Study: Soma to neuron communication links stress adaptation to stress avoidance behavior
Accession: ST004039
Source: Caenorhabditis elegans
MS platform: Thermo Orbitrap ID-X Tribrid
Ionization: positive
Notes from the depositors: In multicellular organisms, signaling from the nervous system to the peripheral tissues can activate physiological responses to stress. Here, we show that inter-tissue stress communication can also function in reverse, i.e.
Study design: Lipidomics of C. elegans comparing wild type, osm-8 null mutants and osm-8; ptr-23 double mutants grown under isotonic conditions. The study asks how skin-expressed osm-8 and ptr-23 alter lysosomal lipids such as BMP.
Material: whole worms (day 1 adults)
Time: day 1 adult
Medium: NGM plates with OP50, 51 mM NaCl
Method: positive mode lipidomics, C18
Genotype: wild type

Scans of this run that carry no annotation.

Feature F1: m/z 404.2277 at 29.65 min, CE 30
59.060 346
74.096 401
88.112 999
99.044 378
170.093 308
242.192 338

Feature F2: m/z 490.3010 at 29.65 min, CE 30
74.096 525
88.112 999
99.044 519
184.120 420

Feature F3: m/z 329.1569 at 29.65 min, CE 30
50.730 835
91.140 832
102.515 746
105.764 828
124.945 999

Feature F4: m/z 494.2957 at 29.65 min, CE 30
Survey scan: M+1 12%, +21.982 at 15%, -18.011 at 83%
68.987 950
94.481 966
142.562 990
163.629 951
217.130 954
258.422 999
332.109 953

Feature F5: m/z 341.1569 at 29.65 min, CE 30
65.915 818
69.308 919
84.712 837
87.505 846
124.456 999
209.078 954
263.892 792

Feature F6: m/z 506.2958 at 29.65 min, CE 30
88.112 999
136.030 504
296.199 500
444.214 497
493.199 452

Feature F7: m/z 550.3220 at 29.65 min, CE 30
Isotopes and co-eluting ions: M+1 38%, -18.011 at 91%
88.074 784
95.041 827
127.111 999
201.115 906
204.131 866

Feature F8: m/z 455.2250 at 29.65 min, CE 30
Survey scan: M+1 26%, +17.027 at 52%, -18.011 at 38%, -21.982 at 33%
54.293 992
140.395 966
317.259 918
339.170 999

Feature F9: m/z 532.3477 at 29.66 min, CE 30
59.060 679
70.431 649
77.484 588
88.112 999
126.196 508
180.562 583
191.411 521
226.291 575
255.553 595
321.771 589

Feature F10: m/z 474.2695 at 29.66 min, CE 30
59.060 424
78.093 349
88.112 999
276.711 371
307.918 475

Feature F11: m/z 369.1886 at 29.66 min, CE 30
53.973 768
63.985 999
123.080 806
141.137 832
206.799 724
255.207 973

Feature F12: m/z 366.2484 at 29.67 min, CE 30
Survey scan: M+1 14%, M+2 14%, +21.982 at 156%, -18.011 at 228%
84.817 833
88.445 886
107.913 801
116.025 999

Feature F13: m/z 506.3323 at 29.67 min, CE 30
64.951 358
75.023 363
88.112 999
97.064 569
109.101 318
175.061 365
345.992 326

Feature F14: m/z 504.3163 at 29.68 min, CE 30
77.054 443
84.992 451
88.112 999
321.987 456

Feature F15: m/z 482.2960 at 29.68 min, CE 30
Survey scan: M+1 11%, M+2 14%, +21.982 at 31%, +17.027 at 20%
108.585 751
150.344 812
198.968 747
362.666 999

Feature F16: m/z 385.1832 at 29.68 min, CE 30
88.112 617
109.064 999
123.042 891
183.061 633

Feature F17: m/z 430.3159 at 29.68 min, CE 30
71.034 356
72.016 375
88.112 999
134.018 420
301.233 340
305.029 357

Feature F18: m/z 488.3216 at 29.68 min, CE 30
59.060 340
74.097 356
88.112 999
123.080 440
194.153 386
427.845 441

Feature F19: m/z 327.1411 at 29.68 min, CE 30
81.508 795
88.860 760
119.297 885
126.538 814
197.500 826
247.588 999
272.895 764

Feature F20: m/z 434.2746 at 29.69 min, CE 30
74.097 999
88.112 438
96.102 275
97.065 754
99.044 514

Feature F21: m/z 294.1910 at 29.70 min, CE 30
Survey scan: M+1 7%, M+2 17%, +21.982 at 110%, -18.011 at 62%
51.361 965
74.339 878
78.780 880
79.978 868
89.622 930
130.914 928
166.191 999

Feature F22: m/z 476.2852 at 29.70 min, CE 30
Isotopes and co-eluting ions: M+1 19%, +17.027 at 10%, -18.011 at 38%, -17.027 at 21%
59.060 690
74.096 872
88.112 999
97.065 836
99.044 856
113.060 639
271.852 570
420.496 528

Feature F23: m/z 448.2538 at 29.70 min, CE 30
88.112 999
97.065 182
102.128 230
438.752 203

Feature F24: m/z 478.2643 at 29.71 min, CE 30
51.902 731
56.955 730
97.064 999
238.296 766
416.335 785

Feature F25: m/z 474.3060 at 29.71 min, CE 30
88.112 999
135.790 429
144.585 397
352.388 465

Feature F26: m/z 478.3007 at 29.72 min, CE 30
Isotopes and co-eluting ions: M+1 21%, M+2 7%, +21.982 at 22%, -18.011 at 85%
59.060 844
88.112 785
97.065 648
99.044 999
103.093 620
113.060 706
169.086 763

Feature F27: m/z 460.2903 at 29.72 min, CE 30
59.061 375
88.112 999
97.065 385
102.128 379
400.940 371

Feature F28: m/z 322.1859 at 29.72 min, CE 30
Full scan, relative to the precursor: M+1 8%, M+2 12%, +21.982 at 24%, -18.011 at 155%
69.301 999
71.284 790
72.974 818
115.076 754
168.230 769
176.243 756
193.569 874

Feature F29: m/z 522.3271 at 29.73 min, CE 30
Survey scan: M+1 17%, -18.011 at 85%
97.064 999
113.060 710
157.087 877
458.291 774

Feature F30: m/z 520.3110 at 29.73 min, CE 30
70.096 586
88.112 999
102.128 560
281.351 536

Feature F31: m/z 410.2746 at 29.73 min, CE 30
71.927 727
97.065 935
123.081 999
154.833 911
165.089 781

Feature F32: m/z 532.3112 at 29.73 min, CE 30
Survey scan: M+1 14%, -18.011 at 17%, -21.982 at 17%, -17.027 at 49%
88.112 999
169.083 745
177.100 655
292.909 925
470.079 770

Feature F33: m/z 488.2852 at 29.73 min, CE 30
60.485 350
69.118 265
88.112 999
104.654 304
116.993 293

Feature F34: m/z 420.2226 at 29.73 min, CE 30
59.060 964
88.112 991
97.064 876
99.044 959
113.060 999
224.244 792
284.962 920

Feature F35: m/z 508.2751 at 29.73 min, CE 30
88.112 877
97.064 787
99.044 999
225.903 617
226.827 583

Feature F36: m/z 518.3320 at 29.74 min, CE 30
58.015 625
59.060 764
88.112 999
117.139 615
169.923 596

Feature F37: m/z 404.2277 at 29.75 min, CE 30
66.961 316
88.112 999
97.065 394
99.043 380
113.060 460

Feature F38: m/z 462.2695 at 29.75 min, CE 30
59.060 838
88.112 999
102.127 886
109.067 574
113.060 710
123.080 622
152.179 492

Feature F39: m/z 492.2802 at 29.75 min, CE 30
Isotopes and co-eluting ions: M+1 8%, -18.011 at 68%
59.060 576
74.041 690
88.112 740
123.080 999

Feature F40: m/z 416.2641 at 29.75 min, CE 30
74.096 562
88.112 999
89.860 454
92.070 430
99.044 424
118.124 418
